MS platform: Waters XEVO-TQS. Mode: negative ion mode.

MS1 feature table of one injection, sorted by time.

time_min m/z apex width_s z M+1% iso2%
6.29 646.799 3.9e6 8 - - -
6.29 379.054 3.7e6 10 - - -
6.29 378.926 3.4e6 14 - - -
6.29 378.734 2.9e6 10 - - -
6.29 351.202 2.3e6 10 - - -
6.29 379.503 2.0e6 10 - - -
6.32 395.829 6.2e6 16 - - -
6.32 379.182 3.3e6 12 - - -
6.32 227.175 2.5e6 8 - - -
6.32 661.140 2.1e6 12 - - -
6.32 148.794 1.7e6 16 - - -
6.36 169.351 4.4e6 24 - - -
6.36 659.091 4.0e6 14 - - -
6.36 659.219 3.7e6 8 - - -
6.36 378.798 3.7e6 14 - - -
6.36 659.027 3.4e6 18 - - -
6.36 658.963 3.4e6 10 - - -
6.36 659.411 3.4e6 10 - - -
6.36 659.283 3.1e6 12 - - -
6.36 659.347 2.9e6 12 - - -
6.36 659.539 2.4e6 14 - - -
6.36 226.406 2.1e6 18 - - -
6.39 61.763 9.6e6 102 - - -
6.39 337.116 6.5e6 18 - - -
6.39 659.155 4.0e6 8 - - -
6.39 659.475 2.6e6 12 - - -
6.39 126.701 2.5e6 73 - - -
6.39 157.312 2.4e6 18 - - -
6.42 337.180 7.3e6 16 - - -
6.42 410.043 7.3e6 20 - - -
6.42 337.244 7.2e6 20 - - -
6.42 336.860 6.8e6 12 - - -
6.42 410.235 6.5e6 10 - - -
6.42 337.052 6.4e6 16 - - -
6.42 410.299 6.1e6 18 - - -
6.42 337.372 5.9e6 18 - - -
6.42 410.363 5.4e6 18 - - -
6.42 409.723 4.4e6 20 - - -
6.42 410.555 3.5e6 14 - - -
6.42 336.668 3.0e6 14 - - -
6.42 316.755 3.0e6 53 - - -
6.42 337.564 2.9e6 14 - - -
6.42 212.831 2.5e6 49 - - -
6.46 410.171 9.2e6 14 - - -
6.46 337.308 8.5e6 14 - - -
6.46 409.851 7.3e6 18 - - -
6.46 410.107 7.1e6 12 - - -
6.46 337.436 7.0e6 22 - - -
6.46 409.915 6.6e6 20 - - -
6.46 336.924 6.5e6 12 - - -
6.46 336.988 6.3e6 16 - - -
6.46 409.787 6.3e6 12 - - -
6.46 410.427 5.2e6 18 - - -
6.46 410.491 5.1e6 18 - - -
6.46 336.796 4.8e6 12 - - -
6.46 337.500 4.5e6 22 - - -
6.46 409.659 4.1e6 20 - - -
6.46 336.732 2.8e6 18 - - -
6.46 337.756 2.6e6 14 - - -
6.46 212.639 1.6e6 20 - - -
6.49 673.879 9.7e6 8 - - -
6.49 352.995 6.8e6 35 - - -
6.49 328.536 6.6e6 14 - - -
6.49 393.268 5.9e6 10 - - -
6.49 393.204 5.9e6 12 - - -
6.49 352.931 5.6e6 12 - - -
6.49 183.182 5.5e6 18 - - -
6.49 393.140 5.4e6 12 - - -
6.49 353.443 5.2e6 33 - - -
6.49 393.012 5.1e6 16 - - -
6.49 182.670 4.7e6 55 - - -
6.49 392.756 4.6e6 14 - - -
6.49 393.460 4.0e6 10 - - -
6.49 393.396 3.8e6 14 - - -
6.53 675.032 7.5e6 10 - - -
6.53 393.076 6.7e6 12 - - -
6.53 392.884 5.6e6 12 - - -
6.53 392.948 5.3e6 12 - - -
6.53 674.712 4.8e6 8 - - -
6.53 392.820 4.5e6 14 - - -
6.53 353.379 4.5e6 22 - - -
6.53 328.600 4.4e6 10 - - -
6.53 392.692 3.8e6 12 - - -
6.53 352.803 3.3e6 22 - - -
6.56 136.243 4.4e6 67 - - -
6.56 365.224 2.3e6 10 - - -
6.59 168.646 9.2e6 41 - - -
6.59 168.710 8.2e6 47 - - -
6.59 393.332 3.9e6 12 - - -
6.59 169.415 2.5e6 35 - - -
6.63 168.838 9.7e6 41 - - -
6.63 169.222 8.1e6 39 - - -
6.63 169.158 8.1e6 37 - - -
6.63 169.287 7.8e6 18 - - -
6.66 168.518 6.7e6 37 - - -
6.66 168.454 5.3e6 35 - - -
6.70 168.774 8.7e6 41 - - -
6.70 136.115 3.3e6 35 - - -
6.73 341.726 9.5e6 10 - - -
6.73 424.257 7.6e6 12 - - -
6.73 342.046 7.0e6 8 - - -
6.73 341.790 6.9e6 10 - - -
6.73 423.809 6.7e6 20 - - -
6.73 342.430 6.5e6 10 - - -
6.73 441.224 4.2e6 12 - - -
6.73 407.162 3.3e6 10 - - -
6.76 424.193 9.2e6 12 - - -
6.76 424.065 8.0e6 10 - - -
6.76 424.321 8.0e6 12 - - -
6.76 424.129 7.9e6 12 - - -
6.76 424.449 6.7e6 10 - - -
6.76 423.873 6.6e6 12 - - -
6.76 423.937 6.2e6 12 - - -
6.76 424.385 5.9e6 12 - - -
6.76 423.681 4.9e6 16 - - -
6.76 424.513 4.3e6 12 - - -
6.76 406.970 3.2e6 10 - - -
6.76 598.912 3.1e6 8 - - -
6.80 147.258 9.6e6 39 - - -
6.80 304.397 8.9e6 18 - - -
6.80 146.425 8.0e6 37 - - -
6.80 435.013 7.5e6 14 - - -
6.80 147.322 6.8e6 16 - - -
6.80 434.629 6.3e6 10 - - -
6.80 434.821 4.9e6 16 - - -
6.80 305.358 4.8e6 22 - - -
6.80 175.626 4.4e6 27 - - -
6.80 175.818 4.1e6 20 - - -
6.80 146.361 4.0e6 35 - - -
6.80 175.946 3.9e6 31 - - -
6.80 434.949 3.6e6 16 - - -
6.80 158.784 3.5e6 8 - - -
6.80 176.587 3.5e6 49 - - -
6.80 176.138 3.5e6 27 - - -
6.80 176.010 3.1e6 22 - - -
6.80 455.117 3.1e6 24 - - -
6.80 158.720 2.9e6 16 - - -
6.80 407.226 2.9e6 10 - - -
6.80 434.437 2.6e6 16 - - -
6.80 161.602 2.4e6 12 - - -
6.83 146.489 9.6e6 47 - - -
6.83 174.345 9.3e6 27 - - -
6.83 305.294 7.8e6 20 - - -
6.83 176.971 5.0e6 29 - - -
6.83 434.565 4.3e6 16 - - -
6.83 177.035 4.3e6 22 - - -
6.83 434.885 4.2e6 16 - - -
6.83 434.757 4.1e6 20 - - -
6.83 135.731 4.0e6 51 - - -
6.83 175.690 3.9e6 27 - - -
6.83 598.848 3.9e6 8 - - -
6.83 177.163 3.7e6 12 - - -
6.83 175.498 3.3e6 27 - - -
6.83 176.715 3.2e6 49 - - -
6.83 454.989 3.1e6 8 - - -
6.83 246.128 2.8e6 27 - - -
6.83 407.290 2.6e6 12 - - -
6.83 176.202 2.5e6 20 - - -
6.87 248.241 4.1e6 57 - - -
6.87 177.099 3.7e6 39 - - -
6.87 176.267 3.5e6 37 - - -
6.87 135.795 3.3e6 18 - - -
6.87 305.422 3.2e6 14 - - -
6.87 455.053 2.6e6 14 - - -
6.90 434.693 5.0e6 16 - - -
6.90 176.074 3.5e6 10 - - -
6.90 176.395 3.4e6 18 - - -
6.90 147.386 3.0e6 16 - - -
6.90 249.394 2.4e6 22 - - -
6.93 137.204 6.0e6 43 - - -
6.93 176.651 4.0e6 55 - - -
6.93 176.523 4.0e6 22 - - -
6.93 137.268 3.9e6 22 - - -
6.93 175.754 3.3e6 16 - - -
6.93 279.041 3.0e6 22 - - -
6.93 245.744 2.5e6 20 - - -
6.97 353.059 7.4e6 24 - - -
6.97 353.187 7.2e6 22 - - -
6.97 353.123 6.7e6 8 - - -
6.97 353.315 6.6e6 10 - - -
6.97 353.251 5.9e6 37 - - -
6.97 352.867 5.0e6 12 - - -
6.97 175.882 3.9e6 14 - - -
6.97 161.410 3.0e6 29 - - -
6.97 121.962 2.9e6 12 - - -
6.97 162.050 2.8e6 33 - - -
7.00 230.440 9.4e6 16 - - -
7.00 230.953 8.8e6 18 - - -
7.00 230.504 8.5e6 18 - - -
7.00 230.248 7.3e6 18 - - -
7.00 135.282 7.1e6 35 - - -
7.00 232.233 6.4e6 82 - - -
7.00 234.218 6.0e6 14 - - -
7.00 231.145 5.0e6 16 - - -
7.00 236.331 4.1e6 67 - - -
7.00 435.077 3.0e6 20 - - -
7.00 454.861 2.8e6 20 - - -
7.00 313.169 2.2e6 20 - - -
7.04 230.696 9.5e6 20 - - -
7.04 230.568 8.9e6 18 - - -
